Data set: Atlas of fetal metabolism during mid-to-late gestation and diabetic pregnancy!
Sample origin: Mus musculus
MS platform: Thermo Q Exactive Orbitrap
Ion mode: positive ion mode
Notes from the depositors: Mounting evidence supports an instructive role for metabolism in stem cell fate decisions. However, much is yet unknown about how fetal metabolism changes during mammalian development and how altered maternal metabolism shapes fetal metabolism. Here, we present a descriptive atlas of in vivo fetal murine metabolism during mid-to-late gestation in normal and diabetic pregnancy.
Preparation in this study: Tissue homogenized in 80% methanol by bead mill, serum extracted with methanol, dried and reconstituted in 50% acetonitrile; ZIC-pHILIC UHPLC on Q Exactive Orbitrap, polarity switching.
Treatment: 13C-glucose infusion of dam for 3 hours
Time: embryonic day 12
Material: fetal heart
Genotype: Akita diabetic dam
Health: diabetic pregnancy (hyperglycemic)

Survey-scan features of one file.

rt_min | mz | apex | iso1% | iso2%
6.78 | 292.0355 | 3.8e4 | - | -
6.78 | 225.0735 | 3.6e4 | - | -
6.78 | 416.1562 | 3.3e4 | - | -
6.78 | 330.1297 | 2.8e4 | - | -
6.78 | 286.1146 | 2.5e4 | - | -
6.78 | 390.1332 | 2.2e4 | - | -
6.78 | 351.1583 | 1.7e4 | - | -
6.78 | 142.0864 | 1.7e4 | - | -
6.78 | 278.2116 | 1.6e4 | - | -
6.78 | 174.1126 | 1.5e4 | - | -
6.78 | 169.1337 | 1.2e4 | - | -
6.83 | 717.0612 | 2.5e5 | - | -
6.83 | 709.0730 | 2.1e5 | - | -
6.83 | 315.1583 | 2.0e5 | 11 | 7
6.83 | 212.0619 | 1.5e5 | - | -
6.83 | 165.0759 | 1.1e5 | - | -
6.83 | 236.0732 | 1.0e5 | - | -
6.83 | 175.0603 | 1.0e5 | - | -
6.83 | 163.0602 | 9.8e4 | - | -
6.83 | 322.1067 | 9.7e4 | - | -
6.83 | 206.1333 | 9.6e4 | - | -
6.83 | 719.0583 | 9.4e4 | - | -
6.83 | 212.0128 | 8.1e4 | - | -
6.83 | 157.0498 | 8.1e4 | - | -
6.83 | 176.1283 | 7.8e4 | - | -
6.83 | 162.0762 | 7.3e4 | - | -
6.83 | 201.1076 | 7.2e4 | - | -
6.83 | 220.1179 | 7.1e4 | - | -
6.83 | 186.0967 | 6.9e4 | - | -
6.83 | 718.0213 | 6.9e4 | - | -
6.83 | 221.0424 | 6.3e4 | - | -
6.83 | 248.1129 | 6.0e4 | - | -
6.83 | 232.1216 | 5.9e4 | - | -
6.83 | 388.1075 | 5.8e4 | - | -
6.83 | 147.0652 | 5.5e4 | - | -
6.83 | 716.0239 | 5.5e4 | - | -
6.83 | 203.0915 | 5.1e4 | - | -
6.83 | 145.0496 | 5.0e4 | - | -
6.83 | 340.0473 | 4.9e4 | - | -
6.83 | 286.1494 | 4.8e4 | - | -
6.83 | 720.0194 | 4.8e4 | - | -
6.83 | 338.0502 | 4.5e4 | - | -
6.83 | 304.0868 | 4.3e4 | - | -
6.83 | 264.1079 | 4.0e4 | - | -
6.83 | 242.1236 | 3.8e4 | - | -
6.83 | 212.0742 | 3.8e4 | - | -
6.83 | 204.0868 | 3.4e4 | - | -
6.83 | 669.1793 | 3.3e4 | - | -
6.83 | 722.0162 | 3.2e4 | - | -
6.83 | 190.0824 | 3.0e4 | - | -
6.83 | 574.0944 | 3.0e4 | - | -
6.83 | 226.1085 | 3.0e4 | - | -
6.83 | 284.1502 | 2.8e4 | - | -
6.83 | 188.1033 | 2.7e4 | - | -
6.83 | 714.0270 | 2.6e4 | - | -
6.83 | 246.1336 | 2.6e4 | - | -
6.83 | 167.0705 | 2.5e4 | - | -
6.83 | 298.0967 | 2.5e4 | - | -
6.83 | 384.1500 | 2.5e4 | - | -
6.83 | 244.1180 | 2.5e4 | - | -
6.83 | 344.0900 | 2.4e4 | - | -
6.83 | 260.1719 | 2.4e4 | - | -
6.83 | 181.0334 | 2.3e4 | - | -
6.83 | 196.0808 | 2.1e4 | - | -
6.83 | 186.1238 | 2.1e4 | - | -
6.83 | 193.1337 | 1.8e4 | - | -
6.83 | 188.0920 | 1.6e4 | - | -
6.83 | 199.1695 | 1.4e4 | - | -
6.89 | 148.0969 | 2.0e5 | - | -
6.89 | 212.0846 | 1.9e5 | - | -
6.89 | 289.1507 | 1.7e5 | - | -
6.89 | 212.0867 | 1.6e5 | - | -
6.89 | 214.0991 | 1.6e5 | 14 | -
6.89 | 258.1180 | 1.5e5 | - | -
6.89 | 276.1916 | 1.5e5 | - | -
6.89 | 223.0924 | 1.4e5 | - | -
6.89 | 212.0589 | 1.2e5 | - | -
6.89 | 285.1289 | 1.2e5 | - | -
6.89 | 215.0944 | 8.0e4 | - | -
6.89 | 223.0814 | 7.6e4 | - | -
6.89 | 302.1446 | 5.9e4 | - | -
6.89 | 300.1291 | 5.3e4 | - | -
6.89 | 205.1185 | 4.7e4 | - | -
6.89 | 212.1117 | 4.3e4 | - | -
6.89 | 195.0880 | 3.8e4 | - | -
6.89 | 332.0745 | 3.2e4 | - | -
6.89 | 345.1881 | 3.1e4 | - | -
6.89 | 178.0712 | 2.7e4 | - | -
6.89 | 260.1345 | 2.4e4 | - | -
6.89 | 322.0899 | 2.1e4 | - | -
6.89 | 168.0690 | 2.1e4 | - | -
6.89 | 501.2418 | 2.0e4 | - | -
6.89 | 281.2668 | 1.9e4 | - | -
6.89 | 187.1079 | 1.8e4 | - | -
6.89 | 244.1909 | 1.7e4 | - | -
6.89 | 227.2120 | 1.4e4 | - | -
6.89 | 256.1754 | 1.4e4 | - | -
6.94 | 274.0898 | 2.6e5 | 31 | 20
6.94 | 255.1179 | 2.5e5 | 26 | 28
6.94 | 306.1158 | 2.5e5 | 21 | 13
6.94 | 310.1206 | 1.5e5 | - | -
6.94 | 212.1278 | 1.5e5 | - | -
6.94 | 249.0372 | 1.3e5 | - | -
6.94 | 120.0797 | 1.3e5 | - | -
6.94 | 280.1095 | 1.1e5 | - | -
6.94 | 164.0295 | 1.0e5 | - | -
6.94 | 444.1511 | 9.4e4 | - | -
6.94 | 401.2144 | 9.3e4 | - | -
6.94 | 330.1392 | 9.3e4 | - | -
6.94 | 277.0999 | 8.1e4 | 27 | -
6.94 | 120.0306 | 7.2e4 | - | -
6.94 | 261.1379 | 6.2e4 | - | -
6.94 | 215.0665 | 5.5e4 | - | -
6.94 | 320.0742 | 5.3e4 | - | -
6.94 | 292.1027 | 5.1e4 | - | -
6.94 | 314.0844 | 5.0e4 | - | -
6.94 | 495.2220 | 4.9e4 | - | -
6.94 | 237.0766 | 4.8e4 | - | -
6.94 | 212.1089 | 4.7e4 | - | -
6.94 | 216.0868 | 4.5e4 | - | -
6.94 | 515.1887 | 4.3e4 | - | -
6.94 | 218.0445 | 3.7e4 | - | -
6.94 | 141.9993 | 3.4e4 | - | -
6.94 | 212.0539 | 3.2e4 | - | -
6.94 | 251.0948 | 3.1e4 | - | -
6.94 | 493.2058 | 2.8e4 | - | -
6.94 | 382.2005 | 2.7e4 | - | -
6.94 | 406.1317 | 2.7e4 | - | -
6.94 | 463.1956 | 2.6e4 | - | -
6.94 | 517.2048 | 2.5e4 | - | -
6.94 | 246.1813 | 2.3e4 | - | -
6.94 | 174.0763 | 2.3e4 | - | -
6.99 | 331.1531 | 2.5e5 | 12 | -
6.99 | 250.0510 | 2.4e5 | 11 | 10
6.99 | 142.0476 | 1.3e5 | - | -
6.99 | 234.0972 | 1.3e5 | 22 | -
6.99 | 219.0267 | 1.0e5 | - | -
6.99 | 193.0948 | 1.0e5 | - | -
6.99 | 202.0684 | 8.7e4 | - | -
6.99 | 360.1499 | 7.0e4 | - | -
6.99 | 245.0744 | 6.2e4 | - | -
6.99 | 358.1971 | 5.6e4 | - | -
6.99 | 146.1654 | 5.5e4 | - | -
6.99 | 307.1101 | 5.2e4 | - | -
6.99 | 198.0431 | 5.0e4 | - | -
6.99 | 208.0891 | 3.7e4 | - | -
6.99 | 237.1074 | 3.6e4 | - | -
6.99 | 212.1194 | 3.5e4 | - | -
6.99 | 219.0976 | 3.2e4 | - | -
6.99 | 440.2060 | 2.7e4 | - | -
7.04 | 120.0510 | 1.5e5 | - | -
7.04 | 120.0703 | 9.7e4 | - | -
7.04 | 247.1400 | 9.5e4 | - | -
7.04 | 176.0918 | 8.4e4 | - | -
7.04 | 120.1006 | 7.5e4 | - | -
7.04 | 120.0694 | 7.4e4 | - | -
7.04 | 310.1127 | 7.1e4 | - | -
7.04 | 244.0794 | 6.8e4 | - | -
7.04 | 279.0475 | 6.6e4 | - | -
7.04 | 312.1162 | 6.0e4 | - | -
7.04 | 104.1069 | 5.3e4 | - | -
7.04 | 121.0629 | 4.8e4 | - | -
7.04 | 240.1177 | 4.4e4 | - | -
7.04 | 120.0596 | 4.2e4 | - | -
7.04 | 414.1405 | 3.9e4 | - | -
7.04 | 307.0263 | 3.8e4 | - | -
7.04 | 120.0562 | 2.6e4 | - | -
7.04 | 194.1025 | 2.2e4 | - | -
7.09 | 405.0689 | 1.4e5 | - | -
7.09 | 204.1175 | 1.3e5 | - | -
7.09 | 174.0875 | 1.2e5 | - | -
7.09 | 502.1453 | 1.1e5 | - | -
7.09 | 212.1311 | 1.1e5 | - | -
7.09 | 219.0477 | 1.0e5 | - | -
7.09 | 219.1340 | 9.4e4 | - | -
7.09 | 102.1282 | 8.2e4 | - | -
7.09 | 231.0976 | 6.6e4 | - | -
7.09 | 474.1615 | 5.8e4 | - | -
7.09 | 86.0960 | 5.6e4 | - | -
7.09 | 98.9829 | 5.0e4 | - | -
7.09 | 338.1821 | 4.6e4 | - | -
7.09 | 224.1857 | 3.3e4 | - | -
7.09 | 302.0710 | 2.8e4 | - | -
7.09 | 148.0605 | 2.8e4 | - | -
7.09 | 167.1543 | 1.8e4 | - | -
7.15 | 209.0729 | 2.4e5 | - | -
7.15 | 469.1980 | 2.1e5 | - | -
7.15 | 258.1324 | 1.7e5 | - | -
7.15 | 361.0874 | 1.3e5 | - | -
7.15 | 258.1444 | 1.3e5 | - | -
7.15 | 186.1069 | 9.8e4 | - | -
7.15 | 124.0873 | 8.3e4 | - | -
7.15 | 206.0629 | 7.3e4 | - | -
7.15 | 491.1797 | 6.8e4 | - | -
7.15 | 294.1176 | 5.2e4 | - | -
7.15 | 445.1636 | 4.8e4 | - | -
7.15 | 251.1243 | 4.1e4 | - | -
7.15 | 335.0949 | 3.8e4 | - | -
7.15 | 183.0970 | 3.6e4 | - | -
7.15 | 308.0909 | 3.4e4 | - | -
7.15 | 225.0469 | 3.1e4 | - | -
7.15 | 354.0727 | 3.0e4 | - | -
7.20 | 124.9992 | 2.7e5 | - | -
7.20 | 446.1590 | 1.9e5 | 33 | -
7.20 | 262.1031 | 1.5e5 | - | -
7.20 | 132.0494 | 1.3e5 | - | -
7.20 | 165.1387 | 1.3e5 | - | -
7.20 | 452.1790 | 9.6e4 | - | -
7.20 | 98.9838 | 8.2e4 | - | -
7.20 | 257.7793 | 7.4e4 | - | -
7.20 | 283.1096 | 6.9e4 | - | -
7.20 | 71.0730 | 5.2e4 | - | -
7.20 | 196.0606 | 3.9e4 | - | -
7.20 | 328.1143 | 3.0e4 | - | -
7.20 | 257.1495 | 3.0e4 | - | -
7.25 | 258.1283 | 2.3e5 | 26 | -
7.25 | 245.0804 | 1.9e5 | - | -
7.25 | 258.0797 | 1.8e5 | - | -
7.25 | 104.1075 | 1.6e5 | - | -
7.25 | 184.0733 | 1.5e5 | - | -
7.25 | 86.0607 | 9.2e4 | - | -
7.25 | 284.0798 | 8.6e4 | - | -
7.25 | 472.1342 | 7.2e4 | - | -
7.25 | 508.1393 | 7.2e4 | - | -
7.25 | 72.0558 | 7.0e4 | - | -
7.25 | 114.0553 | 5.6e4 | - | -
7.25 | 198.1238 | 4.3e4 | - | -
7.25 | 71.0721 | 3.5e4 | - | -
7.30 | 773.0769 | 2.5e5 | - | -
7.30 | 90.0460 | 2.1e5 | - | -
7.30 | 90.0644 | 1.9e5 | - | -
7.30 | 523.0480 | 1.7e5 | - | -
7.30 | 398.0332 | 1.3e5 | - | -
7.30 | 90.0326 | 1.1e5 | - | -
7.30 | 332.0908 | 1.0e5 | - | -
7.30 | 90.0782 | 7.5e4 | - | -
7.30 | 90.0439 | 7.1e4 | - | -
7.30 | 775.0733 | 6.8e4 | - | -
7.30 | 131.0819 | 5.8e4 | - | -
7.30 | 495.1090 | 5.3e4 | - | -
7.30 | 328.1869 | 5.3e4 | - | -
7.30 | 270.1186 | 4.7e4 | - | -
7.30 | 233.1132 | 2.9e4 | - | -
7.36 | 343.1644 | 2.3e5 | - | -
7.36 | 170.0578 | 1.9e5 | - | -
7.36 | 126.0164 | 1.6e5 | - | -
7.36 | 840.1414 | 1.2e5 | - | -
7.36 | 468.1090 | 1.1e5 | - | -
7.36 | 593.1228 | 9.8e4 | - | -
7.36 | 257.0800 | 8.6e4 | - | -
7.36 | 718.1342 | 7.4e4 | - | -
7.36 | 405.2088 | 6.9e4 | - | -
7.36 | 91.0526 | 6.8e4 | - | -
7.41 | 132.0851 | 2.5e5 | - | -
7.41 | 132.0542 | 2.1e5 | - | -
7.41 | 131.9559 | 2.0e5 | - | -
7.41 | 90.0467 | 2.0e5 | - | -
7.41 | 132.0886 | 1.8e5 | - | -
7.41 | 90.0583 | 1.2e5 | - | -
7.41 | 312.1392 | 1.0e5 | - | -
7.41 | 876.1087 | 9.9e4 | - | -
7.41 | 90.0658 | 8.7e4 | - | -
7.41 | 965.1549 | 8.7e4 | - | -
7.41 | 87.0792 | 7.5e4 | - | -
7.41 | 144.0656 | 5.5e4 | - | -
7.41 | 340.0842 | 4.7e4 | - | -
7.41 | 90.0331 | 4.7e4 | - | -
7.46 | 167.0486 | 2.6e5 | - | -
7.46 | 84.0449 | 2.1e5 | - | -
7.46 | 126.0261 | 1.4e5 | - | -
7.46 | 126.0284 | 1.1e5 | - | -
7.46 | 751.0942 | 9.4e4 | - | -
7.46 | 90.0520 | 9.0e4 | - | -
7.46 | 130.0327 | 6.0e4 | - | -
7.46 | 239.1866 | 4.2e4 | - | -
7.46 | 250.9934 | 4.1e4 | - | -
7.51 | 393.0776 | 1.8e5 | - | -
7.51 | 518.0924 | 1.7e5 | - | -
7.51 | 127.0195 | 1.4e5 | - | -
7.51 | 258.0756 | 1.1e5 | - | -
7.51 | 110.0076 | 9.0e4 | - | -
7.51 | 135.0668 | 8.2e4 | - | -
7.51 | 217.1297 | 6.9e4 | - | -
7.51 | 146.9346 | 6.8e4 | - | -
7.51 | 189.1234 | 5.8e4 | - | -
7.51 | 110.0398 | 4.3e4 | - | -
7.51 | 772.1475 | 3.1e4 | - | -
7.51 | 111.0249 | 3.0e4 | - | -
7.51 | 80.9642 | 2.5e4 | - | -
7.51 | 228.2323 | 2.2e4 | - | -
7.56 | 610.0855 | 2.2e5 | - | -
7.56 | 126.0081 | 1.9e5 | - | -
7.56 | 735.1003 | 1.6e5 | 25 | 32
7.56 | 147.0876 | 1.4e5 | - | -
7.56 | 126.0598 | 1.3e5 | - | -
7.56 | 147.1004 | 1.1e5 | - | -
7.56 | 125.9842 | 1.1e5 | - | -
7.56 | 134.0637 | 1.1e5 | - | -
7.56 | 278.0998 | 9.6e4 | - | -
7.56 | 126.0031 | 8.8e4 | - | -
7.56 | 130.0658 | 8.8e4 | - | -
7.56 | 126.0120 | 8.1e4 | - | -
7.56 | 237.0374 | 7.3e4 | - | -
7.56 | 360.0562 | 7.2e4 | - | -
7.56 | 272.0911 | 6.5e4 | - | -
7.56 | 156.0994 | 4.9e4 | - | -
7.56 | 985.1300 | 4.7e4 | - | -
7.56 | 212.1764 | 4.6e4 | - | -
7.56 | 208.1181 | 4.2e4 | - | -
7.56 | 111.0268 | 3.4e4 | - | -
7.61 | 147.0688 | 2.6e5 | - | -
7.61 | 485.0711 | 2.3e5 | 15 | 17
7.61 | 272.0797 | 2.2e5 | 23 | 16
7.61 | 278.1247 | 2.0e5 | - | -
7.61 | 147.0523 | 2.0e5 | - | -
7.61 | 101.0715 | 1.9e5 | - | -
7.61 | 147.1021 | 1.8e5 | - | -
7.61 | 147.0665 | 1.5e5 | - | -
7.61 | 125.9850 | 1.2e5 | - | -
7.61 | 132.0992 | 1.2e5 | - | -
7.61 | 147.0610 | 1.0e5 | - | -
7.61 | 92.0170 | 1.0e5 | - | -
7.61 | 126.0424 | 6.3e4 | - | -
7.61 | 647.1337 | 5.5e4 | - | -
7.61 | 212.0127 | 4.5e4 | - | -
7.61 | 469.0728 | 3.8e4 | - | -
7.61 | 360.1706 | 3.3e4 | - | -
7.61 | 643.1069 | 3.0e4 | - | -
7.61 | 212.0528 | 2.0e4 | - | -
7.66 | 789.1309 | 2.1e5 | 29 | -
7.66 | 123.0556 | 1.7e5 | - | -
7.66 | 73.7902 | 1.4e5 | - | -
7.66 | 522.1207 | 1.2e5 | - | -
7.66 | 130.0337 | 9.7e4 | - | -
7.66 | 171.0765 | 9.6e4 | - | -
7.66 | 914.1454 | 8.9e4 | 48 | -
7.66 | 559.1585 | 8.9e4 | - | -
7.66 | 320.2178 | 7.6e4 | - | -
7.66 | 542.0686 | 6.3e4 | - | -
7.66 | 136.0615 | 6.3e4 | - | -
7.66 | 367.1501 | 6.0e4 | - | -
7.66 | 131.0473 | 4.9e4 | - | -
7.66 | 130.0106 | 4.7e4 | - | -
7.66 | 669.1338 | 4.2e4 | - | -
7.66 | 645.0987 | 3.7e4 | - | -
7.66 | 612.0817 | 3.6e4 | - | -
7.66 | 774.0779 | 3.1e4 | - | -
7.66 | 257.1496 | 2.7e4 | - | -
7.66 | 73.9017 | 2.4e4 | - | -
7.71 | 147.0641 | 2.1e5 | - | -
7.71 | 321.1150 | 1.1e5 | - | -
7.71 | 212.0868 | 9.0e4 | - | -
7.71 | 508.1047 | 5.8e4 | - | -
7.71 | 633.1193 | 4.7e4 | - | -
7.71 | 299.3058 | 2.5e4 | - | -
7.71 | 758.1330 | 2.4e4 | - | -
7.71 | 382.0383 | 1.9e4 | - | -
7.76 | 147.0849 | 1.9e5 | - | -
7.76 | 147.0905 | 1.1e5 | - | -
7.76 | 212.0846 | 1.0e5 | - | -
7.76 | 169.0584 | 7.2e4 | - | -
7.76 | 167.0341 | 4.0e4 | - | -
7.76 | 156.1286 | 3.8e4 | - | -
7.76 | 173.0921 | 3.8e4 | - | -
7.76 | 212.0748 | 3.6e4 | - | -
7.76 | 201.1236 | 3.2e4 | - | -
7.76 | 279.1290 | 3.0e4 | - | -
7.76 | 270.1094 | 2.3e4 | - | -
7.76 | 329.0052 | 2.2e4 | - | -
7.81 | 473.1199 | 2.0e5 | 17 | -
7.81 | 220.0817 | 1.2e5 | 21 | -
7.81 | 361.1828 | 1.2e5 | - | -
7.81 | 268.1026 | 1.1e5 | - | -
7.81 | 238.0921 | 1.1e5 | - | -
7.81 | 538.1044 | 5.8e4 | - | -
7.81 | 323.1449 | 5.5e4 | - | -
7.81 | 274.1226 | 5.2e4 | - | -
7.81 | 244.1123 | 4.6e4 | - | -
7.81 | 87.0559 | 4.4e4 | - | -
7.81 | 116.0346 | 4.2e4 | - | -
7.81 | 344.1485 | 4.1e4 | - | -
7.81 | 212.1163 | 3.1e4 | - | -
7.81 | 234.1337 | 3.0e4 | - | -
7.81 | 403.1142 | 2.5e4 | - | -
7.81 | 344.0658 | 2.2e4 | - | -
7.87 | 413.0894 | 1.6e5 | 20 | -
7.87 | 231.0646 | 9.1e4 | - | -
7.87 | 301.1429 | 8.9e4 | - | -
7.87 | 144.9823 | 7.9e4 | - | -
7.87 | 155.0426 | 6.8e4 | - | -
7.87 | 276.0844 | 6.3e4 | - | -
7.87 | 419.1095 | 6.2e4 | - | -
7.87 | 266.1234 | 5.8e4 | - | -
7.87 | 397.0944 | 5.7e4 | - | -
7.87 | 301.1337 | 5.6e4 | - | -
7.87 | 434.1438 | 4.9e4 | - | -
7.87 | 116.1073 | 4.7e4 | - | -
7.87 | 420.1286 | 3.9e4 | - | -
7.87 | 240.1426 | 3.1e4 | - | -
7.87 | 550.1606 | 3.0e4 | - | -
